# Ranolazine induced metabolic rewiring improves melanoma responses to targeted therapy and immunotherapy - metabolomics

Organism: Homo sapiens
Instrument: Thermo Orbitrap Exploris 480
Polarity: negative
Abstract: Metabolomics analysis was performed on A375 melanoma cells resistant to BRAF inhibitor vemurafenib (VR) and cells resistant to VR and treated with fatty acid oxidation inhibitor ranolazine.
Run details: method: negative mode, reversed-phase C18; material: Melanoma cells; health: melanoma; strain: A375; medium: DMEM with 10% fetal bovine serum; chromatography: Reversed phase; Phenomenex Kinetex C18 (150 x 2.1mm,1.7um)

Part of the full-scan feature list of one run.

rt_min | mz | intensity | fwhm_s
1.10 | 262.976 | 5.3e4 | 16
1.10 | 109.041 | 1.7e5 | 25
1.12 | 84.991 | 2.8e5 | 4
1.12 | 316.979 | 9.3e4 | 47
1.14 | 134.047 | 4.1e5 | 4
1.15 | 303.961 | 6.1e4 | 53
1.15 | 86.025 | 2.3e5 | 15
1.16 | 134.047 | 4.2e5 | 3
1.16 | 97.041 | 2.2e5 | 6
1.16 | 142.020 | 4.1e5 | 5
1.16 | 74.025 | 3.3e5 | 2
1.17 | 317.977 | 1.1e5 | 40
1.18 | 89.024 | 4.9e5 | 10
1.18 | 113.024 | 9.1e4 | 53
1.18 | 217.003 | 3.3e5 | 35
1.18 | 84.991 | 2.7e5 | 22
1.18 | 113.036 | 1.4e5 | 22
1.18 | 227.400 | 7.6e4 | 3
1.19 | 74.025 | 3.2e5 | 2
1.19 | 98.025 | 2.8e5 | 4
1.19 | 166.994 | 2.3e5 | 14
1.19 | 115.040 | 2.2e5 | 4
1.19 | 299.006 | 6.6e4 | 14
1.19 | 92.025 | 1.0e5 | 49
1.21 | 121.030 | 2.5e5 | 4
1.22 | 91.030 | 6.0e4 | 32
1.22 | 98.025 | 2.9e5 | 2
1.23 | 74.025 | 3.5e5 | 2
1.23 | 99.009 | 6.5e4 | 2
1.24 | 227.398 | 5.8e4 | 4
1.24 | 75.009 | 4.4e5 | 20
1.25 | 99.009 | 6.2e4 | 2
1.26 | 85.004 | 1.5e5 | 32
1.27 | 98.025 | 2.7e5 | 2
1.27 | 87.009 | 2.1e5 | 8
1.28 | 116.929 | 7.2e5 | 8
1.28 | 69.009 | 1.2e5 | 54
1.28 | 99.009 | 5.1e4 | 1
1.29 | 97.041 | 2.1e5 | 13
1.29 | 99.020 | 1.5e5 | 54
1.29 | 121.030 | 2.4e5 | 4
1.29 | 115.040 | 2.2e5 | 2
1.29 | 91.004 | 5.0e4 | 48
1.30 | 89.024 | 4.9e5 | 5
1.30 | 103.015 | 9.1e4 | 61
1.30 | 98.025 | 3.0e5 | 5
1.30 | 143.108 | 1.9e5 | 8
1.31 | 194.906 | 2.1e5 | 7
1.31 | 96.960 | 8.0e4 | 52
1.31 | 99.009 | 6.4e4 | 2
1.32 | 115.040 | 2.1e5 | 2
1.32 | 113.036 | 1.5e5 | 37
1.32 | 76.988 | 5.4e4 | 48
1.32 | 72.993 | 9.8e4 | 45
1.33 | 164.072 | 3.1e5 | 18
1.33 | 177.968 | 1.2e5 | 22
1.34 | 115.040 | 2.2e5 | 2
1.35 | 74.025 | 3.5e5 | 6
1.37 | 121.030 | 2.6e5 | 12
1.37 | 99.009 | 6.9e4 | 1
1.37 | 86.025 | 2.2e5 | 7
1.37 | 227.401 | 5.2e4 | 4
1.38 | 87.009 | 1.9e5 | 2
1.38 | 98.025 | 2.9e5 | 2
1.38 | 95.025 | 9.5e4 | 4
1.39 | 74.025 | 3.4e5 | 6
1.40 | 171.139 | 1.3e5 | 4
1.41 | 97.041 | 1.9e5 | 2
1.41 | 109.041 | 1.2e5 | 15
1.41 | 86.025 | 2.2e5 | 1
1.41 | 143.108 | 2.2e5 | 1
1.41 | 72.009 | 1.6e5 | 56
1.43 | 75.009 | 3.9e5 | 1
1.44 | 87.009 | 2.0e5 | 5
1.44 | 117.929 | 1.1e5 | 23
1.44 | 99.009 | 6.8e4 | 3
1.45 | 194.906 | 2.7e5 | 12
1.45 | 157.087 | 1.5e5 | 6
1.46 | 115.051 | 3.2e5 | 78
1.46 | 98.025 | 2.9e5 | 5
1.46 | 97.041 | 1.9e5 | 3
1.47 | 86.025 | 2.2e5 | 28
1.47 | 75.009 | 4.1e5 | 6
1.48 | 129.056 | 2.2e5 | 6
1.50 | 74.025 | 3.3e5 | 3
1.50 | 99.007 | 3.0e5 | 1
1.50 | 115.040 | 2.2e5 | 6
1.51 | 115.040 | 2.1e5 | 2
1.52 | 87.009 | 1.9e5 | 4
1.52 | 98.025 | 2.7e5 | 2
1.52 | 236.977 | 5.3e4 | 17
1.53 | 117.019 | 9.7e4 | 53
1.53 | 99.006 | 2.8e5 | 3
1.53 | 157.087 | 1.5e5 | 5
1.54 | 194.906 | 2.5e5 | 3
1.54 | 202.987 | 1.5e5 | 36
1.54 | 302.963 | 8.0e4 | 20
1.55 | 75.009 | 4.0e5 | 2
1.56 | 221.958 | 1.7e5 | 34
1.56 | 227.399 | 5.3e4 | 2
1.56 | 236.971 | 4.0e5 | 22
1.56 | 176.970 | 6.4e4 | 20
1.57 | 145.963 | 2.1e5 | 21
1.57 | 85.004 | 1.3e5 | 15
1.57 | 222.956 | 6.6e4 | 19
1.57 | 176.950 | 5.2e4 | 18
1.58 | 98.025 | 2.9e5 | 8
1.58 | 115.040 | 2.3e5 | 4
1.58 | 84.991 | 1.3e5 | 11
1.58 | 174.955 | 1.2e5 | 18
1.58 | 116.035 | 9.1e4 | 34
1.59 | 194.906 | 2.6e5 | 4
1.59 | 177.968 | 1.8e5 | 26
1.59 | 220.960 | 1.7e5 | 21
1.59 | 155.002 | 1.0e5 | 41
1.60 | 89.024 | 4.9e5 | 19
1.60 | 121.030 | 2.4e5 | 6
1.61 | 102.020 | 5.1e4 | 46
1.61 | 75.009 | 4.0e5 | 8
1.61 | 87.009 | 2.1e5 | 5
1.62 | 74.025 | 3.2e5 | 6
1.62 | 99.006 | 2.3e5 | 2
1.62 | 143.991 | 5.0e4 | 24
1.63 | 115.040 | 2.3e5 | 6
1.63 | 116.035 | 8.2e4 | 11
1.63 | 134.895 | 5.4e4 | 10
1.64 | 157.087 | 1.7e5 | 6
1.66 | 143.108 | 2.0e5 | 15
1.67 | 87.009 | 2.0e5 | 2
1.69 | 74.025 | 3.1e5 | 19
1.69 | 145.963 | 1.9e5 | 4
1.69 | 113.024 | 6.8e4 | 1
1.70 | 160.936 | 1.2e5 | 29
1.70 | 143.108 | 1.8e5 | 1
1.70 | 89.024 | 4.7e5 | 5
1.71 | 157.087 | 1.6e5 | 1
1.72 | 75.009 | 3.9e5 | 3
1.72 | 157.051 | 1.5e5 | 2
1.73 | 115.040 | 2.5e5 | 2
1.73 | 98.025 | 2.5e5 | 1
1.74 | 127.076 | 9.6e4 | 2
1.74 | 73.041 | 5.3e4 | 45
1.74 | 326.111 | 2.3e5 | 2
1.74 | 97.041 | 2.0e5 | 25
1.74 | 213.077 | 1.8e5 | 1
1.74 | 215.093 | 6.3e5 | 2
1.74 | 187.098 | 3.6e5 | 1
1.74 | 245.103 | 3.2e5 | 1
1.74 | 312.095 | 2.2e5 | 1
1.74 | 134.047 | 1.2e5 | 2
1.74 | 302.066 | 1.1e5 | 2
1.74 | 266.089 | 1.0e5 | 2
1.74 | 347.135 | 9.0e4 | 1
1.74 | 167.035 | 7.7e4 | 1
1.74 | 123.045 | 6.1e4 | 1
1.74 | 329.085 | 6.0e4 | 2
1.74 | 259.082 | 5.6e4 | 2
1.75 | 265.094 | 5.7e4 | 1
1.75 | 227.093 | 1.7e5 | 5
1.75 | 136.052 | 5.1e4 | 15
1.76 | 109.041 | 1.8e5 | 9
1.76 | 186.114 | 8.9e4 | 4
1.76 | 281.108 | 6.9e4 | 2
1.76 | 241.072 | 6.8e4 | 2
1.76 | 164.072 | 6.7e4 | 1
1.76 | 263.097 | 5.0e4 | 2
1.76 | 229.108 | 4.8e5 | 2
1.76 | 273.098 | 3.7e5 | 2
1.76 | 247.119 | 2.2e5 | 1
1.76 | 145.087 | 8.8e4 | 2
1.76 | 124.052 | 7.1e4 | 8
1.76 | 82.030 | 7.1e4 | 17
1.76 | 91.030 | 7.0e4 | 7
1.76 | 137.024 | 6.1e4 | 1
1.76 | 110.036 | 5.5e4 | 5
1.77 | 187.010 | 1.0e5 | 15
1.77 | 165.019 | 7.5e4 | 1
1.77 | 189.113 | 5.7e4 | 2
1.77 | 173.082 | 5.5e4 | 12
1.77 | 199.098 | 3.6e5 | 2
1.77 | 271.070 | 1.6e5 | 1
1.77 | 299.114 | 1.3e5 | 5
1.77 | 155.108 | 9.7e4 | 2
1.78 | 201.113 | 4.7e5 | 1
1.78 | 106.041 | 2.8e5 | 4
1.78 | 243.171 | 1.5e5 | 1
1.78 | 258.106 | 9.0e4 | 2
1.78 | 285.098 | 8.4e4 | 10
1.78 | 283.083 | 7.0e4 | 2
1.78 | 273.134 | 6.6e5 | 4
1.78 | 185.028 | 6.0e4 | 1
1.78 | 311.114 | 5.8e4 | 2
1.79 | 311.068 | 1.1e5 | 1
1.79 | 355.140 | 8.7e4 | 2
1.79 | 371.135 | 7.5e4 | 1
1.79 | 233.103 | 6.1e4 | 6
1.79 | 357.119 | 4.9e4 | 1
1.79 | 182.010 | 3.0e5 | 2
1.79 | 171.048 | 2.5e5 | 3
1.79 | 159.103 | 1.5e5 | 3
1.79 | 360.239 | 1.3e5 | 1
1.79 | 207.012 | 1.3e5 | 1
1.79 | 341.124 | 9.7e4 | 11
1.79 | 385.150 | 8.4e4 | 11
1.79 | 327.109 | 6.9e4 | 2
1.79 | 193.051 | 6.5e4 | 1
1.79 | 339.145 | 5.7e4 | 3
1.79 | 369.119 | 5.1e4 | 1
1.79 | 367.140 | 5.1e4 | 1
1.79 | 168.989 | 6.7e5 | 1
1.79 | 212.979 | 3.7e5 | 1
1.79 | 255.124 | 3.1e5 | 3
1.79 | 353.049 | 2.4e5 | 1
1.79 | 231.124 | 2.2e5 | 2
1.79 | 277.156 | 1.8e5 | 1
1.79 | 183.005 | 1.2e5 | 1
1.79 | 503.214 | 1.1e5 | 1
1.79 | 325.129 | 9.1e4 | 2
1.79 | 383.171 | 9.0e4 | 2
1.79 | 399.166 | 8.4e4 | 3
1.79 | 345.192 | 8.4e4 | 4
1.79 | 429.177 | 7.4e4 | 2
1.79 | 459.187 | 6.7e4 | 2
1.79 | 427.197 | 6.5e4 | 2
1.79 | 375.131 | 6.3e4 | 2
1.79 | 413.182 | 6.2e4 | 2
1.79 | 475.219 | 5.9e4 | 2
1.79 | 473.203 | 5.8e4 | 2
1.79 | 205.072 | 5.4e4 | 3
1.79 | 441.177 | 5.1e4 | 2
1.79 | 455.192 | 5.0e4 | 2
1.79 | 383.134 | 5.0e4 | 1
1.80 | 217.108 | 3.2e5 | 3
1.80 | 271.155 | 2.4e5 | 2
1.80 | 87.045 | 1.5e5 | 33
1.80 | 273.171 | 1.4e5 | 2
1.80 | 228.913 | 1.3e5 | 1
1.80 | 274.048 | 1.1e5 | 1
1.80 | 241.996 | 9.7e4 | 1
1.80 | 153.092 | 7.2e4 | 5
1.80 | 443.193 | 6.7e4 | 3
1.80 | 231.160 | 6.1e4 | 3
1.80 | 441.213 | 6.0e4 | 2
1.80 | 457.208 | 5.5e4 | 2
1.80 | 213.015 | 5.4e4 | 1
1.80 | 243.124 | 6.4e5 | 2
1.80 | 251.969 | 4.7e5 | 1
1.80 | 287.150 | 4.2e5 | 2
1.80 | 275.150 | 3.6e5 | 2
1.80 | 252.967 | 3.1e5 | 1
1.80 | 241.074 | 2.3e5 | 2
1.80 | 183.103 | 2.1e5 | 4
1.80 | 313.166 | 1.9e5 | 3
1.80 | 219.088 | 1.3e5 | 7
1.80 | 277.129 | 1.2e5 | 4
1.80 | 85.030 | 1.1e5 | 56
1.80 | 165.056 | 8.6e4 | 4
1.80 | 405.177 | 8.3e4 | 10
1.80 | 397.187 | 7.9e4 | 2
1.80 | 459.224 | 7.2e4 | 3
1.80 | 517.229 | 6.5e4 | 1
1.80 | 799.452 | 6.4e4 | 1
1.80 | 353.161 | 6.3e4 | 3
1.81 | 315.109 | 7.2e5 | 2
1.81 | 329.124 | 6.4e5 | 2
1.81 | 213.113 | 3.5e5 | 3
1.81 | 305.080 | 2.5e5 | 2
1.81 | 127.040 | 2.4e5 | 6
1.81 | 333.119 | 2.0e5 | 2
1.81 | 244.985 | 1.9e5 | 2
1.81 | 347.135 | 1.7e5 | 2
1.81 | 193.090 | 1.3e5 | 3
1.81 | 329.197 | 1.1e5 | 2
1.81 | 287.187 | 9.8e4 | 2
1.81 | 307.077 | 9.5e4 | 1
1.81 | 128.035 | 8.3e4 | 72
1.81 | 179.071 | 6.7e4 | 3
1.81 | 332.099 | 6.6e4 | 1
1.81 | 443.229 | 5.8e4 | 4
1.81 | 211.061 | 5.3e4 | 3
1.81 | 404.201 | 5.2e4 | 4
1.81 | 173.118 | 5.4e5 | 3
1.81 | 227.129 | 4.2e5 | 4
1.81 | 214.145 | 2.7e5 | 1
1.81 | 243.160 | 2.7e5 | 2
1.81 | 417.213 | 2.3e5 | 2
1.81 | 240.914 | 2.3e5 | 1
1.81 | 218.986 | 2.2e5 | 1
1.81 | 269.140 | 2.1e5 | 5
1.81 | 285.171 | 2.0e5 | 2
1.81 | 239.129 | 1.8e5 | 6
1.81 | 283.155 | 1.6e5 | 7
1.81 | 231.087 | 1.5e5 | 4
1.81 | 263.114 | 1.4e5 | 2
1.81 | 323.090 | 1.3e5 | 2
1.81 | 230.986 | 9.1e4 | 1
1.81 | 371.146 | 8.9e4 | 1
1.81 | 401.088 | 8.8e4 | 1
1.81 | 83.050 | 8.7e4 | 2
1.81 | 531.245 | 8.0e4 | 2
1.81 | 408.151 | 8.0e4 | 2
1.81 | 163.077 | 7.1e4 | 4
1.81 | 445.245 | 6.1e4 | 2
1.81 | 413.218 | 5.7e4 | 2
1.81 | 217.072 | 5.7e4 | 3
1.81 | 471.224 | 5.5e4 | 2
1.81 | 335.171 | 5.0e4 | 4
1.82 | 287.114 | 5.0e5 | 3
1.82 | 262.976 | 1.9e5 | 8
1.82 | 275.114 | 1.6e5 | 7
1.82 | 242.911 | 1.5e5 | 1
1.82 | 71.014 | 1.2e5 | 63
1.82 | 159.066 | 1.2e5 | 5
1.82 | 350.109 | 1.2e5 | 2
1.82 | 103.040 | 1.1e5 | 10
1.82 | 197.020 | 9.9e4 | 1
1.82 | 497.225 | 9.4e4 | 1
1.82 | 369.192 | 7.9e4 | 4
1.82 | 227.041 | 7.8e4 | 3
1.82 | 159.939 | 6.3e4 | 8
1.82 | 381.132 | 5.8e4 | 2
1.82 | 487.219 | 5.2e4 | 3
1.82 | 205.087 | 5.1e4 | 1
1.82 | 345.156 | 6.4e5 | 4
1.82 | 301.166 | 4.7e5 | 2
1.82 | 579.172 | 1.6e5 | 1
1.82 | 261.098 | 1.5e5 | 4
1.82 | 168.103 | 1.0e5 | 2
1.82 | 141.056 | 6.8e4 | 11
1.82 | 487.255 | 5.5e4 | 2
1.82 | 225.150 | 5.4e4 | 3
1.82 | 241.057 | 5.0e4 | 2
1.83 | 245.140 | 3.8e5 | 2
1.83 | 149.061 | 3.0e5 | 2
1.83 | 487.650 | 1.9e5 | 2
1.83 | 312.973 | 1.9e5 | 2
1.83 | 497.168 | 1.5e5 | 1
1.83 | 99.009 | 1.1e5 | 16
1.83 | 281.143 | 1.0e5 | 2
1.83 | 285.126 | 9.1e4 | 2
1.83 | 237.077 | 8.5e4 | 3
1.83 | 253.107 | 7.2e4 | 4
1.83 | 482.255 | 6.9e4 | 2
1.83 | 151.040 | 6.6e4 | 4
1.83 | 237.113 | 5.5e4 | 3
1.83 | 115.040 | 3.4e5 | 19
1.83 | 268.983 | 2.7e5 | 2
1.83 | 255.088 | 2.3e5 | 2
1.83 | 411.188 | 1.3e5 | 2
1.83 | 289.166 | 1.2e5 | 7
1.83 | 235.101 | 1.1e5 | 4
1.83 | 247.082 | 1.0e5 | 3
1.83 | 177.095 | 9.6e4 | 4
1.83 | 321.111 | 9.6e4 | 3
1.83 | 353.032 | 7.0e4 | 5
1.83 | 122.025 | 6.8e4 | 13
1.83 | 425.203 | 5.9e4 | 1
1.83 | 125.061 | 5.2e4 | 6
1.83 | 545.261 | 5.1e4 | 2
1.83 | 229.145 | 7.3e5 | 4
1.83 | 87.009 | 4.2e5 | 6
1.83 | 525.665 | 4.2e5 | 2
1.83 | 259.119 | 3.7e5 | 4
1.83 | 500.658 | 3.6e5 | 2
1.83 | 157.069 | 2.8e5 | 4
1.83 | 101.061 | 2.3e5 | 25
1.83 | 279.127 | 1.8e5 | 3
1.83 | 247.119 | 1.6e5 | 4
1.83 | 181.087 | 1.4e5 | 6
1.83 | 524.658 | 1.3e5 | 2
1.83 | 243.088 | 1.3e5 | 5
1.83 | 241.217 | 1.0e5 | 13
1.83 | 349.150 | 8.0e4 | 7
1.83 | 221.085 | 7.3e4 | 3
1.83 | 209.085 | 6.5e4 | 1
1.83 | 74.991 | 6.2e4 | 4
1.83 | 369.167 | 6.1e4 | 2
1.83 | 301.202 | 6.1e4 | 3
1.83 | 245.176 | 5.2e4 | 2
1.84 | 228.161 | 5.6e5 | 2
1.84 | 207.106 | 5.5e5 | 2
1.84 | 115.077 | 5.0e5 | 4
1.84 | 185.082 | 4.9e5 | 3
1.84 | 389.182 | 3.4e5 | 3
1.84 | 392.156 | 1.6e5 | 2
1.84 | 344.979 | 1.4e5 | 6
1.84 | 158.127 | 1.3e5 | 21
1.84 | 537.665 | 1.1e5 | 3
1.84 | 311.114 | 1.0e5 | 4
1.84 | 377.076 | 9.3e4 | 4
1.84 | 406.172 | 8.8e4 | 2
1.84 | 348.130 | 8.5e4 | 2
1.84 | 222.070 | 8.3e4 | 2
1.84 | 209.112 | 8.0e4 | 4
1.84 | 100.934 | 6.9e4 | 7
1.84 | 334.115 | 6.8e4 | 2
1.84 | 223.064 | 5.8e4 | 4
1.84 | 281.103 | 5.5e4 | 6
1.84 | 339.181 | 5.1e4 | 4
1.84 | 303.145 | 3.3e5 | 4
